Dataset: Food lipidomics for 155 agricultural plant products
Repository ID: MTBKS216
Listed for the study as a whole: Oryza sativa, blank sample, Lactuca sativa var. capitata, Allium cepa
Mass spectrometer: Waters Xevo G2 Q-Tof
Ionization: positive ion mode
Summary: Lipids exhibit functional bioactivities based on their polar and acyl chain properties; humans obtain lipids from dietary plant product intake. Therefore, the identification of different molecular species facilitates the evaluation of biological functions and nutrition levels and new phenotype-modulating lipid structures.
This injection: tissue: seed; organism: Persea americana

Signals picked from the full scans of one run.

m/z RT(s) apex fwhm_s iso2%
235.079 15 5.2e4 5 -
579.148 15 2.6e4 7 9
865.195 15 1.5e4 7 -
867.206 15 8.6e3 5 12
213.097 15 5.4e3 7 -
195.086 15 3.3e3 5 -
127.041 15 2.0e3 5 -
323.110 17 4.7e4 5 -
291.086 17 4.6e4 6 -
339.085 17 2.1e4 5 -
318.154 17 1.5e4 6 -
180.101 17 9.7e3 6 -
139.040 17 7.3e3 7 -
187.075 17 5.8e3 6 -
265.107 17 5.7e3 7 -
205.086 17 5.0e3 8 -
247.043 17 4.7e3 6 -
229.087 17 3.9e3 6 -
355.173 17 3.8e3 6 -
247.097 17 3.6e3 6 -
189.039 17 3.0e3 7 -
165.056 17 2.4e3 7 -
145.050 17 2.1e3 6 -
130.161 17 2.0e3 6 -
577.138 17 1.9e3 8 -
289.073 19 1.7e4 6 -
376.117 19 6.8e3 6 -
153.128 19 3.8e3 5 -
123.045 19 3.5e3 7 -
434.198 19 2.0e3 6 -
195.138 20 3.4e3 7 -
247.132 20 2.2e3 7 -
301.236 20 1.9e3 8 -
367.247 32 2.1e3 2 -
249.212 34 2.0e3 2 -
307.227 35 4.3e3 15 -
367.248 36 2.3e3 10 -
311.259 39 2.5e3 6 -
263.201 42 2.0e3 4 -
311.257 43 2.1e3 6 -
409.257 48 1.9e3 8 -
267.185 48 2.7e3 3 -
319.190 53 3.4e3 9 -
177.055 53 2.0e3 6 -
259.170 53 6.1e3 6 -
287.164 53 5.4e3 9 -
345.264 53 2.3e3 8 -
363.212 53 2.2e3 13 -
163.039 53 2.0e3 9 -
209.082 53 1.9e3 9 -
367.246 54 2.3e3 7 -
263.200 56 1.7e4 11 -
345.204 56 4.8e3 9 -
245.190 58 4.2e4 11 -
307.226 60 1.1e5 10 -
321.205 60 4.1e4 10 -
338.232 60 3.2e4 10 -
229.195 60 1.3e4 11 -
279.195 60 6.2e3 9 -
215.179 60 6.0e3 10 -
289.215 60 4.3e3 12 -
323.219 60 2.9e3 25 -
131.085 60 2.2e3 10 -
303.195 60 2.2e3 8 -
173.133 60 2.0e3 21 -
145.103 60 1.9e3 13 -
261.185 62 4.1e3 11 -
365.229 62 2.3e3 16 -
187.148 62 2.3e3 16 -
277.253 62 1.9e3 13 -
486.308 64 3.8e3 12 -
347.218 66 1.4e4 19 -
356.279 66 3.0e3 12 -
325.236 67 7.2e3 19 -
247.205 69 3.3e5 10 -
265.215 69 1.0e5 10 -
342.263 69 1.3e4 10 -
163.147 69 7.9e3 20 -
107.085 69 6.0e3 12 -
217.195 69 5.0e3 10 -
359.258 69 4.5e3 10 -
299.236 69 4.4e3 12 -
177.164 69 3.8e3 14 -
119.086 69 3.4e3 10 -
219.210 69 3.4e3 10 -
137.096 69 2.3e3 12 -
105.071 69 2.2e3 14 -
309.241 71 5.3e5 9 3
249.221 71 2.0e5 9 2
267.231 71 1.7e5 9 -
349.235 71 7.1e4 11 -
291.231 71 6.7e4 9 4
231.210 71 6.6e4 9 -
135.117 71 6.3e4 9 -
149.132 71 5.5e4 9 -
121.101 71 2.6e4 9 -
327.252 71 1.9e4 9 -
109.101 71 1.5e4 9 -
175.148 71 1.2e4 9 -
189.164 71 1.0e4 9 -
